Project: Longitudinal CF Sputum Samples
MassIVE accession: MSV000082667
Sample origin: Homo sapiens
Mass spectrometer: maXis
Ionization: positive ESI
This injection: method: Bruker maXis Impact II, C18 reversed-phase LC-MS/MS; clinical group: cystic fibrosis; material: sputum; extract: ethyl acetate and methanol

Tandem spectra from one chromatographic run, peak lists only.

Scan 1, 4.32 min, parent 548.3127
86.0917	100
129.0986	37
212.1027	100
229.1538	33
243.1098	61
297.1562	65
325.1521	57
325.1881	51
342.1771	46
455.2614	43

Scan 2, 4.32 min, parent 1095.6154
325.1876	21
342.1797	14
453.2461	26
455.2619	19
524.2842	18
641.3622	100
642.3638	32
754.4495	14
779.4402	17
1095.6157	46

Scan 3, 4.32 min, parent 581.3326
70.0610	32
86.0922	71
129.0987	100
186.1231	44
200.1020	42
212.1025	68
226.1181	29
229.1544	79
233.1487	31
325.1866	50

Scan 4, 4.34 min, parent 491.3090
86.0916	100
102.0506	22
155.0803	35
203.1374	23
225.1713	49
253.1652	29
284.1232	31
355.2816	28
383.2786	27
468.3669	58

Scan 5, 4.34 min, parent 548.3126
70.0598	11
72.0760	11
86.0910	19
120.0777	20
191.1162	43
212.1013	13
219.1125	31
229.1544	100
230.1595	11
243.1093	9

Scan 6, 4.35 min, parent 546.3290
70.0600	23
86.0914	12
110.0688	7
120.0775	32
129.0996	7
159.0886	8
191.1169	53
219.1145	28
229.1546	100
230.1570	13

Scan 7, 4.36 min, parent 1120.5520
251.1026	16
380.1473	38
398.1684	37
497.2375	33
628.3310	100
629.3325	30
741.4149	15
890.3892	12
989.4555	13
1120.5516	23

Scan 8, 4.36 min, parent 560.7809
86.0914	17
136.0730	24
213.0859	19
223.1074	100
224.1101	13
251.1026	37
270.1086	15
287.1359	29
380.1476	33
398.1678	24

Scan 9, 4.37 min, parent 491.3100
86.0923	80
102.0513	50
155.0790	37
225.1714	64
253.1669	31
284.1243	41
355.2839	45
366.2504	44
383.2793	40
468.3669	100

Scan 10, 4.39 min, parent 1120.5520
251.1025	20
287.1344	11
380.1477	41
398.1677	43
497.2369	33
628.3303	100
629.3351	32
741.4158	14
890.3904	13
1120.5503	20

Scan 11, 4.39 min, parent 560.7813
86.0921	27
132.1006	14
136.0716	16
213.0858	18
223.1075	100
251.1029	36
270.1082	13
287.1344	30
380.1464	27
398.1688	27

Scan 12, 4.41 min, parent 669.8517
70.0601	24
86.0923	45
120.0780	100
121.0808	15
129.0993	22
131.1141	15
166.0858	28
227.1030	20
313.1595	18
357.1798	15

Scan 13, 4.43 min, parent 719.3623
70.0606	15
86.0927	36
136.0732	17
201.1220	17
215.1395	31
229.1184	20
263.1373	100
264.1449	17
344.1482	70
345.1498	20

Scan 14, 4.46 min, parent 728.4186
70.0583	15
86.0928	34
229.1545	100
300.1922	21
316.1517	75
317.1540	14
387.1862	19
429.2335	20
482.2667	14
500.2716	22

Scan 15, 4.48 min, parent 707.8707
70.0606	26
86.0916	100
120.0776	36
167.0794	25
185.0908	42
231.1703	30
280.1696	18
308.1727	18
359.1235	18
415.2527	27

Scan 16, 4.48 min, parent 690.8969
70.0600	20
86.0919	54
101.0674	36
118.0837	26
187.1435	100
212.1021	70
215.1390	41
299.1706	20
325.1885	49
627.3490	22

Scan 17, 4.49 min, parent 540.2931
70.0595	12
86.0917	61
120.0759	27
136.0728	23
143.1152	14
173.1261	100
201.1239	15
229.1522	14
255.1075	22
312.1537	13

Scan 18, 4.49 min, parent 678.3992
86.0920	100
129.0990	44
186.0863	13
199.1791	63
200.1823	13
227.1040	12
227.1783	11
246.1798	42
247.1808	12
284.1224	16

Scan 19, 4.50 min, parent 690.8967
86.0918	93
101.0688	30
118.0814	23
187.1428	93
200.1026	32
212.1016	100
215.1385	66
299.1718	37
325.1860	62
453.2509	29

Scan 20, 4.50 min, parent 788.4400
86.0920	11
145.0948	16
173.0902	46
215.1382	12
243.1340	32
302.1352	100
303.1366	14
387.2281	12
415.2203	45
528.3087	12

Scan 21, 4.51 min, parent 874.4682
183.1485	16
201.1223	11
211.1417	17
212.1017	37
298.1752	18
359.1721	23
447.1855	10
464.2161	100
465.2179	26
674.3500	34

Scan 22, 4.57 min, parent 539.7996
72.0768	32
86.0919	57
118.0842	18
129.0992	45
184.1072	18
212.1028	98
297.1563	100
325.1504	55
325.1866	40
453.2451	22

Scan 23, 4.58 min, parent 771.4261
86.0920	48
183.1489	18
203.0648	33
211.1421	16
316.1513	100
387.1828	16
427.2251	16
429.2387	18
500.2802	17
555.2831	18

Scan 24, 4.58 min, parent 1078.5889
212.1023	40
297.1594	21
325.1519	37
325.1876	59
438.2366	44
453.2470	53
524.2814	30
641.3618	100
642.3666	28
762.4174	34

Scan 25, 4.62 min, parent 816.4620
159.0903	25
272.1761	100
287.1724	24
297.1575	37
300.1717	33
315.1671	44
428.2528	24
483.2366	23
501.2476	29
816.4609	20

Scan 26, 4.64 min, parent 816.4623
86.0919	20
159.0902	30
272.1759	100
287.1705	19
297.1560	41
300.1713	33
315.1666	38
428.2516	20
483.2372	20
501.2459	22

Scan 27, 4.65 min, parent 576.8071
86.0919	19
120.0776	100
121.0808	13
201.1207	12
215.1410	10
219.1484	33
220.1517	12
247.1439	11
343.1620	11
564.3159	17

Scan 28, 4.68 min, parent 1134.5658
380.1474	31
381.1479	17
398.1659	53
497.2350	41
625.3269	15
642.3458	100
643.3436	29
890.3934	14
989.4611	17
1134.5710	24

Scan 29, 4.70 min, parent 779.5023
86.0916	12
120.0783	12
129.0995	100
228.1697	19
229.1524	22
452.2864	14
533.3451	16
551.3566	83
552.3547	28
779.4992	11

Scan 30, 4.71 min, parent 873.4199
86.0925	32
231.0583	20
273.0734	34
388.0996	100
473.1892	33
501.1842	90
502.1864	28
572.2192	88
573.2228	24
643.2542	31

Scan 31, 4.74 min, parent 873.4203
86.0914	32
231.0601	28
273.0709	35
388.1009	100
473.1879	44
501.1841	97
502.1882	28
572.2202	96
573.2227	18
643.2553	20

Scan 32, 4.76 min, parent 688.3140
104.0480	28
132.0793	12
159.0903	100
160.0921	11
240.0975	44
290.1326	20
301.1548	36
318.1836	13
371.1383	14
557.2194	14

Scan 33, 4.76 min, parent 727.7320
86.0920	37
120.0765	32
136.0718	17
187.1434	100
212.1033	16
215.1395	26
230.0793	28
349.1537	23
375.1725	23
377.1466	26

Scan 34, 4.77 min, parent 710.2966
159.0905	8
187.1435	6
229.1212	6
262.0791	7
411.1335	28
551.2068	12
597.2108	81
598.2144	22
599.2031	9
710.2978	100

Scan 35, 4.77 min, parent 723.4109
70.0603	26
86.0911	100
120.0772	43
129.1000	37
167.0793	25
187.1430	99
212.1031	85
262.0872	44
325.1846	50
375.1731	43

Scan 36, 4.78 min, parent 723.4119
70.0600	24
86.0920	100
129.0995	40
187.1436	43
212.1015	76
262.0855	54
316.1550	29
325.1860	44
375.1717	53
523.3269	25

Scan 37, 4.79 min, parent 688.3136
86.0926	11
104.0491	30
159.0895	100
160.0942	16
240.0989	29
290.1349	24
301.1549	35
318.1265	10
318.1856	11
371.1386	10

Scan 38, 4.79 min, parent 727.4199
86.0921	43
120.0787	23
129.0988	24
187.1436	66
212.1020	56
262.0854	74
325.1887	48
375.1709	100
488.2569	26
570.3644	28

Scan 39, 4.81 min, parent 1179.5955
356.1458	22
503.2108	18
655.3324	25
802.3955	29
880.4103	51
881.4161	24
949.4308	37
967.4465	23
1048.5006	46
1179.5940	100

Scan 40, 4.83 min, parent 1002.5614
159.0896	100
272.1764	27
297.1566	27
315.1656	32
373.1879	99
374.1924	17
428.2503	20
486.2720	25
669.3341	29
782.4196	25

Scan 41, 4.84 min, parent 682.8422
70.0596	18
187.1393	10
201.1231	10
263.1411	100
264.1438	26
284.1558	14
302.1741	14
343.1637	10
427.2119	10
541.2636	15

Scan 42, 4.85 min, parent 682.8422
70.0604	25
86.0914	22
120.0764	16
173.1287	13
201.1240	14
249.0878	11
263.1414	100
264.1402	12
427.2201	18
541.2648	13

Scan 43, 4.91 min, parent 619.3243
70.0588	9
86.0906	11
120.0780	33
129.0996	11
171.1119	8
205.0978	8
229.1533	8
302.1503	100
303.1525	21
540.0107	14

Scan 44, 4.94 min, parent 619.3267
70.0604	78
86.0958	60
120.0785	59
159.0924	42
215.1333	52
229.1551	48
302.1516	61
475.9977	44
540.0129	100
558.0128	89

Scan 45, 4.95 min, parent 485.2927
70.0597	40
86.0919	100
120.0779	84
141.0993	28
169.0957	70
169.1317	54
197.1277	50
199.1786	42
316.1641	32
431.1984	20

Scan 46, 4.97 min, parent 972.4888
388.0975	53
473.1886	29
501.1848	77
547.2882	65
548.2924	23
572.2204	100
573.2224	22
643.2578	71
644.2645	20
743.4067	24

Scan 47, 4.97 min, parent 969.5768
388.0985	55
473.1881	34
501.1872	75
547.2886	55
548.2930	21
572.2213	100
573.2250	30
643.2583	67
644.2655	22
743.4103	19

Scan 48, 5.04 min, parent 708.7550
84.0762	13
86.0922	100
129.0993	77
171.1116	14
186.1220	36
201.1218	16
228.1349	23
229.1197	29
341.2157	16
342.2052	31

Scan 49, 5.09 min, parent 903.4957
86.0919	10
185.1657	27
201.1216	12
213.1584	51
229.1193	17
243.1366	20
342.2037	100
343.2056	20
441.2725	23
489.2721	11

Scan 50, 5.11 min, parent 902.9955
86.0925	14
120.0791	13
185.1655	35
201.1220	13
213.1591	61
214.1621	23
243.1344	23
247.1457	26
342.2030	100
441.2727	29

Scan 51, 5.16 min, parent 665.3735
70.0588	12
86.0910	56
120.0807	13
136.0741	32
141.0978	9
169.0963	28
173.1258	100
201.1239	20
428.2857	27
591.3359	8

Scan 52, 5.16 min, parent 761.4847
86.0920	19
187.1428	100
215.1389	57
226.1561	25
270.1447	26
283.1816	17
369.2171	20
456.2434	15
482.2990	27
513.3411	16

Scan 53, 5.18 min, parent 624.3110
70.0596	14
72.0760	17
86.0924	21
110.0682	33
120.0785	14
185.1633	22
247.1116	36
529.2059	16
540.0042	20
622.0306	100

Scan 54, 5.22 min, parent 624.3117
86.0942	6
123.0383	7
229.1517	5
267.1190	4
323.1470	5
455.9858	5
477.9970	5
540.0046	13
558.0265	7
622.0289	100

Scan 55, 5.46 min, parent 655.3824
86.0925	19
104.0485	18
167.0789	17
200.1386	16
212.1011	52
246.0915	100
280.1682	17
325.1879	27
359.1755	70
442.2641	24

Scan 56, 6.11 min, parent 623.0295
249.1124	28
251.1283	28
286.9457	22
393.9706	44
477.9850	57
540.0106	100
541.0123	31
623.0303	59

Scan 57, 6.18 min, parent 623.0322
137.0518	41
237.1055	31
309.1276	35
355.2655	36
393.9702	54
457.9806	34
477.9899	77
540.0111	100
558.0184	63
623.0370	94

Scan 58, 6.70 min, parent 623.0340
540.0126	100
558.0059	41
623.0344	69

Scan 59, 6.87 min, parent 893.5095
70.0585	11
86.0920	14
123.0393	10
143.1176	15
229.1548	100
230.1538	12
357.1770	21
386.2101	15
437.1947	19
578.7971	11

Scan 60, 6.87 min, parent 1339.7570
229.1564	100
230.1590	12
456.2857	10
470.2570	8
471.2674	11
585.3196	8
640.3708	8
698.4116	12
898.4981	14
1067.6301	9
